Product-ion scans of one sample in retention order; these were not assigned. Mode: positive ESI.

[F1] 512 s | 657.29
506.33, 16 | 638.25, 19 | 639.27, 194 | 640.27, 101 | 641.28, 44 | 641.32, 18 | 655.15, 20 | 655.26, 72 | 657.28, 1000 | 657.42, 17

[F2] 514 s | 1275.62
639.26, 93 | 640.27, 101 | 641.29, 77 | 643.30, 93 | 653.27, 113 | 654.27, 125 | 655.26, 89 | 657.28, 1000 | 658.28, 542 | 659.28, 203

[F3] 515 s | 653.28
156.99, 142 | 303.18, 142 | 321.25, 315 | 357.20, 164 | 368.34, 153 | 471.23, 153 | 547.30, 150 | 639.26, 1000 | 640.27, 476 | 653.26, 980

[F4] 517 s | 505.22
223.18, 90 | 355.11, 211 | 356.11, 117 | 400.15, 84 | 438.63, 84 | 444.18, 1000 | 445.19, 547 | 446.19, 282 | 503.34, 114 | 505.21, 109

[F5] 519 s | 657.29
347.25, 59 | 637.24, 139 | 638.25, 165 | 639.26, 314 | 640.27, 220 | 641.27, 131 | 654.25, 66 | 655.26, 282 | 657.27, 1000 | 657.47, 75

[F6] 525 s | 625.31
105.07, 70 | 232.06, 45 | 330.15, 83 | 331.20, 43 | 424.92, 39 | 480.84, 40 | 611.31, 41 | 625.31, 1000 | 625.41, 79 | 625.60, 43

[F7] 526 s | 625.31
151.15, 47 | 282.62, 45 | 291.13, 46 | 294.98, 44 | 330.14, 63 | 451.87, 45 | 622.30, 161 | 623.30, 57 | 623.80, 62 | 625.31, 1000

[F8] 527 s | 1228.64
624.31, 42 | 625.31, 1000 | 626.31, 517 | 627.31, 150 | 628.32, 61

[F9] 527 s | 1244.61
623.29, 51 | 640.33, 41 | 641.28, 1000 | 642.28, 780 | 643.28, 319 | 644.29, 100 | 645.31, 43

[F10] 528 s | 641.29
109.06, 12 | 283.26, 15 | 299.13, 18 | 371.16, 12 | 453.34, 11 | 618.46, 11 | 627.30, 10 | 639.42, 13 | 641.28, 1000 | 641.51, 12

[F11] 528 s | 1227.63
625.31, 1000 | 626.31, 466 | 627.31, 161

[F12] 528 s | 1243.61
641.28, 1000 | 642.28, 633 | 643.28, 245 | 644.29, 107

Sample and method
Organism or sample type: Cyanobacteria
Mass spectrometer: maXis
Preparation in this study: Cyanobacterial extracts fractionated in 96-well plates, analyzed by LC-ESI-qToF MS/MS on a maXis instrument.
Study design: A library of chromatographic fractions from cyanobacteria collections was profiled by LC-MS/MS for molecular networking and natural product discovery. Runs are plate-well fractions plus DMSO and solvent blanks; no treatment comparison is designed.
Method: LC-ESI-qToF MS/MS, maXis
Study: Cyanobacteria
